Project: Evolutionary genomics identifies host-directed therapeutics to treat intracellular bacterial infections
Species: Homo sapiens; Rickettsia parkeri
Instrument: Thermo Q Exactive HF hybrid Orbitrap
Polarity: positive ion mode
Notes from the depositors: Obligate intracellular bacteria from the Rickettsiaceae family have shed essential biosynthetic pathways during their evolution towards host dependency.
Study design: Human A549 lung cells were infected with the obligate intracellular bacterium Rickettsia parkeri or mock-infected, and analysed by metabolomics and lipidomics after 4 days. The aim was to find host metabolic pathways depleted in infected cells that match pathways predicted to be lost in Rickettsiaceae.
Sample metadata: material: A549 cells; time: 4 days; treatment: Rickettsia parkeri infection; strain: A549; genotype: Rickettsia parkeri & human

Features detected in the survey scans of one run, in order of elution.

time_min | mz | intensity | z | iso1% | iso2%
8.64 | 748.1874 | 3.5e5 | - | - | -
8.64 | 501.2317 | 2.4e5 | - | - | -
8.65 | 665.1282 | 2.2e6 | 1 | 26 | -
8.65 | 430.1380 | 2.1e6 | 1 | 20 | -
8.65 | 212.0554 | 5.4e5 | - | - | -
8.65 | 346.0091 | 5.3e5 | - | - | -
8.65 | 472.2400 | 4.8e5 | - | - | -
8.65 | 108.0624 | 4.1e5 | - | - | -
8.65 | 387.2711 | 3.6e5 | - | - | -
8.65 | 751.2062 | 3.6e5 | - | - | -
8.65 | 416.2249 | 2.7e5 | - | - | -
8.65 | 150.1125 | 2.6e5 | - | - | -
8.65 | 565.1979 | 2.5e5 | - | - | -
8.66 | 60.0446 | 1.1e6 | - | - | -
8.66 | 63.0634 | 1.0e6 | - | - | -
8.66 | 88.0393 | 6.3e5 | - | - | -
8.66 | 366.0405 | 2.2e5 | - | - | -
8.67 | 230.1134 | 1.3e6 | - | - | -
8.67 | 91.0582 | 5.8e5 | - | - | -
8.67 | 77.0390 | 4.3e5 | - | - | -
8.67 | 453.2637 | 3.3e5 | - | - | -
8.67 | 120.0654 | 2.9e5 | - | - | -
8.67 | 149.1172 | 2.2e5 | - | - | -
8.67 | 255.1450 | 1.5e6 | - | - | -
8.67 | 162.0760 | 1.1e6 | 1 | 10 | -
8.67 | 258.1828 | 3.5e5 | - | - | -
8.67 | 512.1718 | 2.9e5 | - | - | -
8.67 | 202.0710 | 2.5e5 | - | - | -
8.67 | 540.1671 | 2.3e5 | - | - | -
8.68 | 214.0773 | 6.2e5 | - | - | -
8.68 | 214.1003 | 5.0e5 | - | - | -
8.69 | 89.0758 | 1.3e6 | - | - | -
8.69 | 276.1552 | 1.3e6 | 1 | 12 | -
8.69 | 258.1444 | 8.9e5 | - | - | -
8.69 | 214.0799 | 5.2e5 | - | - | -
8.69 | 289.1503 | 3.5e5 | - | - | -
8.69 | 359.2652 | 3.1e5 | - | - | -
8.69 | 134.0811 | 2.7e5 | - | - | -
8.69 | 196.1588 | 2.4e5 | - | - | -
8.69 | 269.1607 | 1.9e6 | 1 | 13 | -
8.69 | 106.0863 | 1.5e6 | - | - | -
8.69 | 122.0812 | 1.5e6 | - | - | -
8.69 | 120.0655 | 4.4e5 | - | - | -
8.69 | 457.1119 | 4.2e5 | - | - | -
8.69 | 366.2132 | 3.0e5 | - | - | -
8.69 | 192.1381 | 2.8e5 | - | - | -
8.69 | 350.1020 | 2.3e5 | - | - | -
8.71 | 214.1017 | 6.2e5 | - | - | -
8.71 | 454.1303 | 1.5e6 | 1 | 20 | -
8.71 | 87.0553 | 1.1e6 | - | - | -
8.71 | 116.0342 | 7.9e5 | - | - | -
8.71 | 155.0427 | 7.1e5 | - | - | -
8.71 | 171.0052 | 7.0e5 | - | - | -
8.71 | 157.0608 | 3.4e5 | - | - | -
8.71 | 384.9669 | 3.1e5 | - | - | -
8.71 | 214.9692 | 2.3e5 | - | - | -
8.72 | 118.0862 | 2.0e6 | - | - | -
8.72 | 260.1967 | 1.5e6 | 1 | 13 | -
8.72 | 98.9842 | 1.4e6 | - | - | -
8.72 | 102.1277 | 8.5e5 | - | - | -
8.72 | 590.3144 | 5.0e5 | 1 | 27 | -
8.72 | 359.2400 | 4.5e5 | - | - | -
8.72 | 322.1062 | 4.2e5 | - | - | -
8.72 | 290.1344 | 3.2e5 | - | - | -
8.72 | 332.6923 | 2.9e5 | - | - | -
8.73 | 322.1872 | 2.5e6 | 1 | 17 | -
8.73 | 319.1400 | 1.5e6 | 1 | 16 | -
8.73 | 294.1812 | 5.2e5 | - | - | -
8.73 | 361.1979 | 4.7e5 | - | - | -
8.73 | 151.0708 | 3.8e5 | - | - | -
8.73 | 214.0739 | 2.5e5 | - | - | -
8.74 | 472.1488 | 7.4e5 | - | - | -
8.75 | 302.2185 | 2.5e6 | 1 | 13 | -
8.75 | 192.9872 | 1.3e6 | - | - | -
8.75 | 295.1134 | 4.0e5 | - | - | -
8.75 | 77.0390 | 3.9e5 | - | - | -
8.75 | 318.0583 | 2.9e5 | - | - | -
8.76 | 469.1299 | 1.7e6 | 1 | 16 | -
8.76 | 298.1323 | 3.1e5 | - | - | -
8.76 | 173.0613 | 2.4e5 | - | - | -
8.76 | 592.2077 | 2.3e5 | - | - | -
8.76 | 132.0624 | 8.3e5 | - | - | -
8.76 | 85.0284 | 4.7e5 | - | - | -
8.76 | 148.5677 | 3.4e5 | - | - | -
8.76 | 147.5550 | 3.4e5 | - | - | -
8.77 | 361.1828 | 1.9e6 | 1 | 11 | -
8.77 | 621.3357 | 1.6e6 | 2 | 76 | -
8.77 | 85.0477 | 1.3e6 | - | - | -
8.77 | 149.0575 | 1.3e6 | - | - | -
8.77 | 131.0338 | 8.1e5 | - | - | -
8.77 | 171.0763 | 6.4e5 | - | - | -
8.77 | 362.9851 | 4.4e5 | - | - | -
8.77 | 304.1500 | 4.2e5 | - | - | -
8.77 | 200.1029 | 3.7e5 | - | - | -
8.77 | 628.3288 | 3.6e5 | - | - | -
8.77 | 286.1396 | 3.5e5 | - | - | -
8.77 | 77.0388 | 3.1e5 | - | - | -
8.77 | 333.1764 | 3.0e5 | - | - | -
8.77 | 305.1563 | 2.8e5 | 2 | 42 | -
8.77 | 125.0709 | 2.8e5 | - | - | -
8.78 | 100.0757 | 2.3e6 | - | - | -
8.78 | 170.0425 | 6.0e5 | - | - | -
8.78 | 373.7006 | 3.9e5 | 2 | 58 | -
8.78 | 88.1121 | 3.2e5 | - | - | -
8.78 | 377.2028 | 2.3e5 | - | - | -
8.78 | 362.0221 | 2.2e5 | - | - | -
8.79 | 192.0241 | 2.5e5 | - | - | -
8.79 | 158.0810 | 2.3e5 | - | - | -
8.80 | 124.0586 | 2.4e5 | - | - | -
8.80 | 221.1132 | 1.5e6 | 1 | 11 | -
8.80 | 70.0652 | 5.1e5 | - | - | -
8.81 | 269.1606 | 2.4e6 | 1 | 10 | -
8.81 | 177.0999 | 1.2e6 | - | - | -
8.81 | 115.0866 | 7.0e5 | - | - | -
8.81 | 205.1290 | 3.6e5 | - | - | -
8.81 | 525.8060 | 3.6e5 | - | - | -
8.81 | 160.0735 | 3.3e5 | - | - | -
8.81 | 728.4402 | 2.8e5 | - | - | -
8.81 | 211.1329 | 2.3e5 | - | - | -
8.82 | 117.1023 | 7.7e5 | - | - | -
8.82 | 114.0550 | 6.8e5 | - | - | -
8.82 | 373.1806 | 6.4e5 | - | - | -
8.82 | 72.0809 | 6.2e5 | - | - | -
8.82 | 798.9399 | 6.0e5 | - | - | -
8.82 | 201.0871 | 5.4e5 | - | - | -
8.82 | 188.9035 | 4.0e5 | - | - | -
8.82 | 187.4521 | 3.6e5 | - | - | -
8.82 | 289.1505 | 3.3e5 | - | - | -
8.82 | 158.0925 | 3.0e5 | - | - | -
8.82 | 97.0760 | 2.5e5 | - | - | -
8.83 | 166.1204 | 1.8e6 | - | - | -
8.83 | 358.2424 | 4.5e5 | - | - | -
8.83 | 133.0971 | 4.2e5 | - | - | -
8.83 | 224.2007 | 2.8e5 | - | - | -
8.83 | 141.0658 | 2.6e5 | - | - | -
8.83 | 107.0703 | 2.4e5 | - | - | -
8.83 | 116.0706 | 1.8e6 | - | - | -
8.83 | 182.1404 | 8.4e5 | - | - | -
8.83 | 210.1576 | 4.7e5 | - | - | -
8.83 | 790.9281 | 4.3e5 | 2 | 51 | -
8.83 | 184.1501 | 3.6e5 | - | - | -
8.83 | 165.1139 | 2.4e5 | - | - | -
8.84 | 222.0971 | 8.4e5 | - | - | -
8.84 | 112.1121 | 5.7e5 | - | - | -
8.84 | 799.4416 | 4.8e5 | - | - | -
8.85 | 294.1811 | 9.7e5 | 1 | 18 | -
8.85 | 328.1502 | 7.7e5 | - | - | -
8.85 | 214.0773 | 6.4e5 | - | - | -
8.85 | 214.0800 | 6.3e5 | - | - | -
8.85 | 214.1004 | 6.1e5 | - | - | -
8.85 | 380.1661 | 3.8e5 | - | - | -
8.85 | 203.0527 | 2.8e5 | - | - | -
8.85 | 391.1584 | 2.6e5 | - | - | -
8.86 | 188.1877 | 1.3e6 | - | - | -
8.86 | 472.9430 | 8.8e5 | - | - | -
8.86 | 619.3182 | 8.3e5 | 1 | 39 | -
8.86 | 474.2873 | 7.1e5 | 2 | 64 | -
8.86 | 302.1344 | 6.1e5 | - | - | -
8.86 | 790.4262 | 4.2e5 | - | - | -
8.86 | 787.4757 | 4.1e5 | - | - | -
8.86 | 77.0390 | 4.0e5 | - | - | -
8.86 | 329.2058 | 3.4e5 | - | - | -
8.86 | 354.2133 | 3.0e5 | - | - | -
8.86 | 799.9418 | 2.6e5 | - | - | -
8.86 | 539.9760 | 2.4e5 | - | - | -
8.87 | 204.0979 | 6.2e5 | - | - | -
8.87 | 431.1187 | 5.2e5 | - | - | -
8.87 | 260.1240 | 2.5e5 | - | - | -
8.87 | 801.4167 | 2.4e5 | - | - | -
8.87 | 322.1065 | 7.3e5 | - | - | -
8.87 | 708.4092 | 2.9e5 | 2 | 76 | -
8.87 | 473.2768 | 2.8e5 | 3 | 56 | -
8.88 | 238.0449 | 1.6e6 | 1 | 7 | -
8.88 | 365.1052 | 1.3e6 | 1 | 16 | -
8.88 | 472.6087 | 1.0e6 | 1 | 16 | -
8.88 | 64.0159 | 5.6e5 | - | - | -
8.88 | 493.2783 | 5.2e5 | 2 | 49 | -
8.88 | 198.0522 | 4.8e5 | - | - | -
8.88 | 787.9775 | 4.2e5 | 2 | 57 | -
8.88 | 374.1555 | 3.6e5 | - | - | -
8.88 | 539.3074 | 3.4e5 | 3 | 104 | -
8.88 | 345.1765 | 2.8e5 | - | - | -
8.88 | 146.9804 | 2.5e5 | - | - | -
8.88 | 292.6916 | 2.2e5 | - | - | -
8.89 | 93.0738 | 2.1e6 | - | - | -
8.89 | 332.0949 | 1.8e6 | 1 | 14 | -
8.89 | 106.0862 | 1.5e6 | - | - | -
8.89 | 114.0662 | 1.3e6 | - | - | -
8.89 | 564.3173 | 1.3e6 | 2 | 75 | -
8.89 | 345.2242 | 9.9e5 | - | - | -
8.89 | 711.3544 | 6.9e5 | 1 | 32 | -
8.89 | 305.1241 | 3.5e5 | - | - | -
8.89 | 373.2554 | 3.5e5 | - | - | -
8.89 | 362.1553 | 2.8e5 | - | - | -
8.89 | 525.1685 | 2.8e5 | - | - | -
8.89 | 301.1504 | 2.8e5 | - | - | -
8.89 | 234.0970 | 2.7e5 | - | - | -
8.89 | 282.1180 | 2.3e5 | - | - | -
8.90 | 274.0919 | 6.3e5 | - | - | -
8.91 | 260.1967 | 1.7e6 | 1 | 11 | -
